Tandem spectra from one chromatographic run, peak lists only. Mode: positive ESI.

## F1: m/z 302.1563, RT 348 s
87.9469  32; 105.0349  228; 106.0347  32; 110.1083  35; 135.1198  40; 153.1290  35
162.9732  35; 163.0752  999; 164.0797  174; 165.0870  30; 167.0543  34; 212.2339  39
238.2232  34; 283.2643  45; 284.1551  32

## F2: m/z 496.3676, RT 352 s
104.1052  741; 105.1134  353; 107.0814  259; 113.0589  282; 124.9989  517; 125.0914  306
140.0965  247; 184.0745  999; 186.0762  223; 193.0699  259; 212.1324  235; 219.1448  235
224.1708  235; 227.2023  235; 275.8646  294; 277.8064  259; 314.2714  235; 315.1743  259
327.0446  247; 341.3236  235; 343.1589  235; 479.3265  294

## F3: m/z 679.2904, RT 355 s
85.1155  46; 157.1030  50; 159.1205  60; 173.9987  54; 223.0885  48; 265.1786  56
266.1995  46; 270.1585  52; 281.1699  48; 291.1685  46; 337.1035  999; 338.1085  163
339.1071  72; 350.7243  60; 365.1357  573; 366.1405  178; 367.1511  46; 367.2601  43
394.2372  50; 508.7194  46; 517.3067  46; 677.3333  79

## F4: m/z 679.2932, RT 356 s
95.0795  88; 125.0936  47; 141.1196  50; 171.1181  47; 192.0518  50; 237.0247  45
263.1913  50; 317.1751  68; 330.2306  45; 335.2147  61; 337.1045  999; 337.2001  50
338.1116  181; 365.1334  409; 366.1375  151; 367.1361  79; 452.2764  45; 504.2629  45
508.2531  61; 531.3188  45; 651.5760  50; 662.4356  45

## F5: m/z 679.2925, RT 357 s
110.0686  79; 132.0864  79; 147.0883  91; 166.0099  79; 173.0925  83; 237.2146  83
281.2066  79; 306.1581  79; 331.2249  75; 335.1702  79; 336.2079  75; 337.1033  999
338.1052  242; 353.1711  83; 365.1333  654; 366.1386  226; 367.1432  75; 379.2399  91
438.6518  83; 440.2356  83; 620.3356  95; 621.3138  115

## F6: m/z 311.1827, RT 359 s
92.0278  54; 93.0683  47; 105.0706  98; 109.1049  54; 111.0783  47; 118.0776  51
123.0826  49; 125.0587  56; 135.0440  999; 136.0454  170; 149.0575  47; 150.0276  49
150.0690  47; 155.0415  51; 161.0970  383; 189.0795  51; 239.2336  49; 249.1469  51
269.2182  49; 279.2283  54; 291.1989  77; 295.0590  51

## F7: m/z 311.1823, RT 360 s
92.0272  25; 117.0681  28; 118.0766  21; 135.0442  999; 136.0473  100; 137.0494  32
161.0962  440; 162.0971  48; 219.2075  22; 271.2701  21; 309.2410  23

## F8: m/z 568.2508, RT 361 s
92.1232  34; 105.0335  192; 106.0380  58; 141.0653  40; 143.1058  32; 145.0531  37
148.9508  37; 149.0594  999; 150.0628  90; 193.0865  461; 194.0923  122; 227.1214  35
261.0380  34; 261.1172  64; 341.1021  680; 342.1050  119; 358.2180  34; 359.1066  52
385.1260  85; 552.1973  38; 555.3254  34; 566.3134  44

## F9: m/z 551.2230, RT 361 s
105.0317  351; 106.0777  88; 117.0960  80; 141.0818  77; 149.0597  999; 150.0642  205
166.0893  77; 193.0869  575; 218.1158  77; 221.0856  88; 237.1135  84; 247.1675  77
266.1646  84; 311.2580  80; 338.1097  77; 341.1024  183; 356.0913  77; 371.2218  91
372.2414  91; 385.1295  84; 530.2835  80; 549.3378  106

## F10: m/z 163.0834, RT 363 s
105.0335  999; 106.0364  120; 145.0650  20

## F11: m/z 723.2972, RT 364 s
95.0194  30; 163.0712  54; 173.0925  30; 181.0980  33; 185.0091  30; 191.1070  54
227.1303  27; 319.1965  31; 347.2478  29; 365.1308  35; 369.1905  27; 381.1103  999
381.1743  48; 382.1141  290; 383.1086  166; 384.1142  34; 385.1077  27; 542.7863  29
549.7937  29; 687.4490  29; 721.4719  34; 721.5187  43

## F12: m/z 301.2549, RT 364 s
105.0328  206; 107.0864  78; 109.1010  87; 111.1161  187; 121.1013  343; 123.1147  134
125.0983  97; 135.1169  275; 136.1217  134; 139.1126  134; 149.1342  153; 177.0885  244
178.0918  100; 191.1789  999; 192.1834  106; 209.1890  484; 210.1934  371; 227.2008  122
258.2446  78; 259.2530  94; 283.2267  378; 284.2266  178

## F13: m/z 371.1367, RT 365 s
96.0884  71; 105.0339  999; 107.0382  74; 111.0868  78; 154.9846  71; 163.0750  847
165.0815  68; 190.9996  87; 245.2255  78; 246.9958  81; 255.0173  105; 262.9982  74
267.0079  81; 283.2594  121; 297.0330  71; 309.0972  68; 310.0968  68; 311.0565  102
317.0160  71; 353.2708  71; 369.1055  68; 369.3485  161

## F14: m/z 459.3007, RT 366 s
105.0333  172; 107.0496  100; 117.0716  48; 135.0798  198; 136.0811  73; 161.0941  95
163.0751  155; 173.0948  121; 191.1064  999; 192.1098  131; 234.0043  58; 235.1317  138
253.1437  107; 305.1516  66; 309.2063  158; 316.0031  54; 323.1637  141; 328.0608  51
334.0140  51; 338.0451  54; 341.1767  53; 414.0814  57

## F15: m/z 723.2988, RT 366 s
158.9977  39; 163.0709  45; 175.1073  41; 253.2180  43; 264.2084  39; 293.6811  39
312.1919  49; 339.1050  53; 362.1234  39; 363.1531  41; 365.1391  59; 366.1346  55
379.7010  39; 381.1083  999; 382.1125  434; 383.1115  115; 402.1242  45; 405.2560  41
415.2465  65; 477.1974  41; 513.0381  41; 571.3331  39

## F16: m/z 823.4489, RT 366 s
105.0299  47; 120.0816  50; 163.0696  47; 222.1216  55; 252.1246  47; 258.9703  52
365.1364  568; 366.1360  69; 370.0775  52; 384.2472  59; 399.2191  47; 415.0845  47
478.0403  52; 481.2578  999; 482.2589  379; 483.2632  112; 526.7006  55; 605.5668  55
651.2567  47; 764.2821  47; 775.7130  47; 819.3059  50

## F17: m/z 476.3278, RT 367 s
107.0483  87; 135.0798  138; 142.0611  51; 163.0762  55; 173.0988  98; 191.1069  999
192.1048  111; 193.1167  64; 197.0990  67; 222.1599  51; 240.9865  62; 243.2062  51
253.1395  118; 306.1579  67; 309.2037  284; 310.2142  78; 316.2939  62; 323.1662  129
410.1611  62; 437.1122  53; 459.2762  115; 465.2167  51

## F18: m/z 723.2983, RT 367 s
95.0834  24; 105.0339  25; 107.0834  27; 151.0741  27; 173.9934  25; 184.0763  30
261.1599  28; 271.0479  29; 276.1617  27; 323.1513  27; 353.9634  25; 365.1344  74
377.2342  24; 380.1540  23; 381.0577  27; 381.1096  999; 382.1116  275; 383.1081  171
384.1064  45; 385.1515  23; 605.2117  24; 721.4656  29

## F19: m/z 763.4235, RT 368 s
105.0318  59; 123.0429  39; 146.9809  116; 154.9944  30; 163.0723  53; 221.0540  67
257.9441  30; 285.1039  32; 321.1415  126; 365.1343  208; 366.1419  59; 376.1294  42
418.2902  37; 421.1368  34; 421.2304  999; 422.2358  135; 423.2355  97; 424.2488  32
481.0963  32; 568.1531  34; 590.7796  33; 761.2504  36

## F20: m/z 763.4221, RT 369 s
128.0640  61; 146.9822  48; 165.0686  66; 207.0980  48; 211.1230  48; 221.0659  73
229.8140  53; 299.0476  61; 321.1387  88; 365.1356  192; 366.1356  98; 371.1606  55
375.9677  50; 377.1251  58; 421.2307  999; 422.2333  194; 423.0943  103; 423.2463  50
436.0782  55; 441.7219  61; 462.2800  53; 664.3201  53

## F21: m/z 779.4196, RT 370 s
127.0738  83; 133.0965  87; 212.1354  79; 219.1037  87; 251.1281  87; 267.0567  83
329.0612  87; 337.1821  79; 349.1588  87; 365.1360  999; 366.1399  419; 367.1417  154
382.1573  91; 393.0620  79; 431.2344  103; 437.2035  87; 437.2932  158; 438.2358  91
487.3178  79; 505.3130  95; 582.3731  83; 777.8741  87

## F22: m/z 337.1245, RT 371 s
106.0000  558; 109.0995  764; 136.9867  558; 161.0980  588; 175.0074  588; 203.0214  676
203.8721  617; 216.8349  705; 251.1376  558; 274.1405  558; 293.2072  558; 299.1476  558
314.0602  588; 317.2215  588; 319.1863  588; 319.2396  588; 329.1949  558; 335.1236  500
335.2175  999

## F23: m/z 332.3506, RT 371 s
91.0570  281; 105.0323  170; 106.0343  170; 141.0702  150; 149.0599  999; 157.0409  163
209.0638  137; 220.2235  124; 240.2709  222; 269.1403  150; 288.1202  157; 294.1994  124
303.0894  137; 315.2558  150

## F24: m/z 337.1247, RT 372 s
111.1141  168; 189.0716  168; 207.1412  153; 254.0098  160; 295.1663  343; 296.1638  153
335.1258  999; 335.1738  145; 335.2221  114

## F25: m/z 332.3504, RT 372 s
91.0552  538; 105.0333  573; 121.0263  295; 130.9648  174; 149.0240  999; 149.0590  877
150.0254  287; 150.0612  252; 183.0997  165; 195.1198  191; 207.0983  174; 209.1461  200
211.2041  191; 218.0398  165; 221.1924  200; 240.2662  348; 241.2740  209; 254.0859  191
255.0089  200; 273.1868  226; 295.0491  174; 309.9095  165

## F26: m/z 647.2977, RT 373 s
335.1262  999; 336.1280  203; 337.1056  149; 338.1071  47; 365.1358  26

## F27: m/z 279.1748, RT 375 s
93.0338  43; 111.0407  23; 121.0295  169; 121.1012  42; 122.0316  24; 123.1154  25
148.9824  25; 149.0233  999; 150.0251  138; 165.1249  29; 167.0348  71; 175.1057  24
205.0820  41; 222.0683  27; 223.0959  36; 239.2492  27; 245.2273  31; 256.1848  24
263.2467  25; 275.1419  23; 277.1871  24; 277.2102  27

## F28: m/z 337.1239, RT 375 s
89.0598  122; 105.0299  128; 105.0703  141; 133.0823  134; 135.0459  147; 140.9804  122
143.9705  154; 149.1256  128; 151.1036  154; 184.0451  122; 208.1237  179; 251.1627  160
257.1053  218; 273.1159  141; 275.1255  128; 291.1230  262; 295.1718  294; 314.1403  333
316.1379  192; 331.1455  128; 332.1448  134; 335.1248  999

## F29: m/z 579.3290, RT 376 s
95.0505  95; 117.0918  67; 190.1638  92; 208.1266  74; 213.0891  71; 222.9877  71
256.0480  92; 272.1984  92; 301.1409  999; 302.1454  254; 337.2106  102; 339.1967  88
347.1259  81; 374.2198  92; 379.3292  71; 398.1751  71; 445.1678  74; 496.3743  71
537.6898  71; 576.3252  141; 577.3420  117; 579.3211  166

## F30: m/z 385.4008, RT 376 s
98.9706  37; 107.0485  39; 128.0753  46; 142.9608  35; 148.0569  37; 182.9947  40
189.0140  35; 219.1361  37; 227.0287  35; 248.9808  46; 263.1625  37; 276.0761  40
278.2242  39; 280.2341  35; 290.1180  42; 293.1328  35; 304.9975  40; 308.1313  62
324.3252  999; 325.3275  222; 357.9888  35; 383.2838  39

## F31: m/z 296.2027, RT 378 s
109.1034  195; 123.1174  201; 131.0830  140; 135.1175  134; 137.1302  229; 138.1362  134
149.0258  318; 161.1315  173; 190.9961  234; 195.1347  134; 197.1562  134; 223.0382  167
225.0537  134; 231.2117  140; 239.2324  285; 247.1459  140; 257.2477  999; 258.2506  279
267.0068  156; 275.2559  290; 279.2303  419; 281.0514  815

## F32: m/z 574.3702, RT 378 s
97.1025  22; 148.9946  24; 149.0229  999; 150.0262  91; 151.0377  48; 177.1125  22
205.0864  471; 206.0877  84; 227.1290  29; 228.2032  35; 279.1591  709; 280.1601  112
281.1616  25; 295.2232  25; 297.2410  24; 301.1393  270; 302.1453  33; 437.2171  45
501.4145  23; 540.0297  21; 557.3364  24; 572.2442  22

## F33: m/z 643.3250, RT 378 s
91.0502  40; 157.1181  40; 158.1265  38; 161.0928  43; 171.0792  38; 172.0271  41
180.0889  41; 227.2026  45; 248.9965  40; 301.1418  95; 302.1501  55; 349.1463  52
365.1350  999; 366.1374  243; 367.1044  128; 368.1093  47; 382.1768  40; 383.2152  47
395.2567  40; 509.2536  41; 625.4523  38; 641.4520  50

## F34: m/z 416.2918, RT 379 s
133.0845  139; 139.1474  52; 141.1122  47; 147.0690  43; 151.0966  195; 166.9874  49
175.1098  49; 203.0892  47; 215.0408  52; 245.1930  54; 271.2302  54; 313.1621  43
319.2827  999; 320.2869  218; 321.2847  70; 335.9309  49; 336.3094  94; 337.3160  49
398.3932  47; 399.1554  47; 399.4256  58; 414.3587  103

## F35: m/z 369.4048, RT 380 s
105.0665  203; 127.1140  212; 142.0730  230; 152.1243  195; 176.0951  186; 177.1679  177
207.2181  195; 251.0963  168; 291.1718  221; 307.2722  168; 321.2992  168; 324.3248  999
325.3337  230; 327.1966  468; 337.2840  177; 345.2100  804; 346.2157  141; 359.2286  177
367.1354  221

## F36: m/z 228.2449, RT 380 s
128.9474  560; 145.9283  853; 149.0624  512; 163.9400  999; 181.9498  658; 204.1160  487

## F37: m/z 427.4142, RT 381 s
324.3259  999; 325.3281  269; 326.3335  38

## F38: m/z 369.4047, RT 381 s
93.0645  149; 111.1161  115; 125.0936  109; 141.0926  86; 151.1133  138; 161.1281  121
185.0336  109; 199.0382  109; 215.1809  241; 216.1765  121; 219.0389  149; 296.2419  109
318.1781  109; 324.3250  999; 325.3294  207; 327.1904  184; 345.2060  184; 346.2105  143
350.2369  109; 367.1331  92

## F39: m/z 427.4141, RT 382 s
239.1508  21; 324.3265  999; 325.3292  280; 326.3304  35

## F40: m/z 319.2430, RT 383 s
98.0688  740; 153.1266  814; 167.0466  962; 168.1482  740; 171.1416  740; 173.1214  962
176.9670  740; 195.1780  999; 221.2248  740; 299.0639  703; 303.1428  962; 304.1301  851

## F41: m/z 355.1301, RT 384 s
91.0521  363; 99.0617  436; 105.0340  363; 152.0612  999; 161.0986  400; 163.0753  763
165.0677  436; 166.0750  418; 167.1417  382; 169.0569  382; 177.0905  636; 195.0780  581
196.0846  563; 240.0957  545; 241.1047  400; 268.2114  363

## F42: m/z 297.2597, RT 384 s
118.0787  171; 133.1007  143; 135.1155  215; 139.1105  120; 147.1159  130; 153.1264  537
161.0957  925; 162.0986  215; 169.1577  240; 183.1380  626; 184.1434  174; 233.2251  263
239.2381  130; 243.2107  184; 251.2366  340; 252.2424  148; 257.2474  210; 258.2575  151
261.2217  279; 275.2592  110; 279.2313  999; 280.2359  240

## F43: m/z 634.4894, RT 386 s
96.0592  278; 123.0386  266; 131.0716  329; 177.1127  481; 204.1105  342; 230.1457  304
244.1606  266; 255.1611  316; 285.1512  392; 290.2635  266; 291.2260  316; 318.1923  266
319.2228  430; 337.1045  557; 337.2347  291; 340.2153  329; 344.1910  266; 491.2846  367
569.3390  291; 617.4236  999; 618.4276  367; 619.4282  354

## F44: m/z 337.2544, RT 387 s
131.0853  908; 193.0854  954; 229.0552  908; 235.1065  954; 266.1574  999; 319.2893  772
335.2609  590

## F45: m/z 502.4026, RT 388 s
118.0791  63; 119.0858  97; 121.0635  134; 133.0858  116; 134.0877  60; 135.0597  58
137.0959  66; 177.1132  231; 209.1154  100; 214.1642  71; 221.1369  66; 265.1646  68
291.2307  158; 359.2061  852; 360.2056  168; 361.2088  79; 407.3402  358; 408.3313  63
424.3589  97; 485.3471  999; 486.3534  271; 487.3531  118

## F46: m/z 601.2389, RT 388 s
133.0869  421; 145.0148  403; 146.0966  403; 155.0910  456; 163.0754  421; 197.1103  386
201.0769  368; 233.1716  368; 237.1564  421; 255.2373  403; 286.0213  508; 295.6980  386
301.2175  368; 319.2267  403; 381.0941  999; 427.2634  403; 480.7522  386; 589.8815  403
594.9316  368; 597.7397  386; 599.3530  456; 599.4763  403

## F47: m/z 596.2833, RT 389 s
99.1170  77; 102.0741  101; 105.0345  353; 105.0706  77; 149.0585  306; 163.0753  999
164.0809  114; 193.0852  313; 199.1223  91; 221.1204  205; 255.2309  87; 274.1863  81
309.2118  192; 310.2137  84; 341.1001  357; 342.0986  128; 369.1396  138; 399.1486  175
400.1482  111; 417.4045  84; 577.3714  104; 589.8767  81

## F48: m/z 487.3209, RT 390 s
133.0858  155; 133.9713  76; 134.0878  93; 169.1971  89; 177.1111  152; 195.1168  106
232.1299  83; 239.1458  357; 257.2477  202; 259.0790  76; 283.2206  79; 291.0261  76
301.2900  93; 338.0550  106; 352.2153  93; 407.3337  999; 408.3363  136; 419.1855  129
437.1861  103; 477.3465  76; 479.3145  83; 485.2916  129

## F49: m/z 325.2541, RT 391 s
95.0854  296; 123.0827  274; 139.1123  220; 151.9944  263; 161.1357  296; 183.0971  220
205.1912  209; 223.1272  220; 226.1337  274; 267.2660  417; 268.2731  263; 280.1075  220
283.2976  242; 285.2759  999; 286.2747  274; 289.2042  220; 300.1350  252; 303.2892  274
304.2825  242; 318.9303  263; 322.7336  230; 323.2552  230

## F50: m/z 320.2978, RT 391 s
95.0887  54; 97.1025  46; 109.1005  184; 111.1161  42; 123.1205  61; 137.1332  63
152.1489  52; 183.2099  46; 193.1942  92; 198.1108  48; 211.2059  680; 212.2071  189
217.1275  82; 229.1861  54; 229.2153  256; 259.1207  46; 281.1242  48; 285.2420  999
286.2460  308; 289.2380  46; 298.1372  52; 303.2539  96

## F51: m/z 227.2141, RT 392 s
95.0848  116; 97.0643  92; 97.1018  95; 107.0866  74; 109.1011  359; 111.0804  101
111.1148  151; 115.0767  113; 121.1010  279; 123.1166  74; 125.0959  182; 125.1330  86
135.1171  633; 139.1110  193; 149.1319  262; 153.1277  277; 167.1420  82; 167.1805  145
191.1800  999; 192.1828  203; 209.1894  378; 210.1930  136

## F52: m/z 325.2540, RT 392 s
109.1029  301; 127.1505  274; 152.0729  287; 153.1683  301; 165.1632  287; 166.9977  356
167.1390  287; 185.0200  301; 190.9596  315; 199.0258  547; 217.0375  479; 247.2483  575
267.2682  301; 284.2622  315; 285.1109  670; 285.2786  999; 286.2769  479; 295.1752  315
303.2877  424; 305.2586  301; 315.7358  315; 323.2592  479

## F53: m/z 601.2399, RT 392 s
107.0814  318; 149.0612  376; 156.0979  304; 163.0730  492; 233.0786  999; 249.1188  304
250.1302  304; 261.1119  376; 268.9835  362; 271.1628  289; 285.2485  347; 303.1911  304
335.2281  347; 343.0963  304; 372.2416  304; 384.9958  347; 391.3098  289; 395.2249  289
473.3441  434; 480.1639  405; 504.3138  318; 598.3347  318

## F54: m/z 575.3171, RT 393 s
91.0558  315; 117.0422  315; 133.0822  383; 135.1174  315; 140.0259  383; 141.9783  369
142.9405  479; 149.0260  328; 149.0599  520; 163.0750  999; 193.0450  561; 195.0609  739
239.0876  616; 243.1204  492; 287.1420  506; 434.0337  479; 455.3380  547; 471.3271  958
495.3174  492; 496.3268  506; 573.3391  438; 573.3914  479

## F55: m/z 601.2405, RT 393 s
101.0622  594; 105.0319  594; 133.0845  675; 163.0238  621; 193.0842  594; 233.0792  999
241.8268  891; 250.1553  648; 254.1458  702; 313.2113  567; 317.2283  756; 365.1375  729
366.1408  621; 397.2629  621; 399.3142  594; 402.7023  675; 446.2630  594; 473.3403  810
474.3524  891; 594.2886  594; 596.8941  621; 598.4738  594

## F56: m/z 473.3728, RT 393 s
102.0661  673; 107.0484  565; 127.1454  543; 149.1328  478; 155.1034  500; 160.0900  695
166.0945  521; 181.0365  500; 188.1075  565; 194.1155  521; 213.2283  521; 233.2171  478
243.1550  478; 301.7215  652; 353.1599  521; 362.7232  999; 373.2202  608; 373.7159  500
384.2158  478; 442.3154  586; 462.8230  500; 471.3026  695

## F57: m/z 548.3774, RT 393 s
134.0910  72; 135.0765  72; 160.9994  72; 198.0352  68; 227.1993  124; 265.1818  98
280.1093  94; 283.1792  68; 324.1816  68; 329.1981  68; 393.7085  72; 403.2172  68
450.8907  72; 451.3611  999; 452.3659  146; 468.3908  856; 469.3895  247; 507.3190  88
516.3170  68; 529.3684  172; 546.3517  114; 548.3714  72

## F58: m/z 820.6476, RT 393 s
109.0261  178; 133.0843  232; 137.0610  186; 175.1072  163; 185.0308  178; 194.0241  163
197.1382  186; 216.9283  178; 219.0889  163; 228.0452  178; 258.2604  201; 265.1690  217
292.2177  186; 307.1468  163; 365.1258  170; 419.1448  170; 448.4412  170; 509.7872  170
520.2910  170; 796.1508  170; 803.5713  999; 804.5662  318

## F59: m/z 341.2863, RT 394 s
97.9703  98; 105.0331  398; 106.0470  104; 106.8819  98; 116.0678  109; 117.0508  104
133.0648  104; 135.0435  109; 152.1488  119; 162.9553  114; 163.0754  999; 164.0762  109
203.1062  98; 229.0912  104; 234.1015  104; 259.0630  98; 265.2531  109; 270.1683  109
323.2695  114; 331.1887  104; 338.3365  98; 339.1131  109

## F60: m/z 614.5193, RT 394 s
133.0868  272; 191.0640  261; 205.2111  272; 221.1385  261; 230.9909  272; 255.0530  261
265.1663  408; 280.0742  272; 297.2316  261; 319.2305  408; 337.1036  692; 338.1049  261
400.1848  272; 415.2566  306; 415.3598  318; 461.3357  261; 525.3187  272; 533.3462  420
581.8355  284; 597.4615  999; 598.4514  465; 599.4683  318

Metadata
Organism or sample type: Homo sapiens
MS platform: maXis
Sample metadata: material: skin swab
Title: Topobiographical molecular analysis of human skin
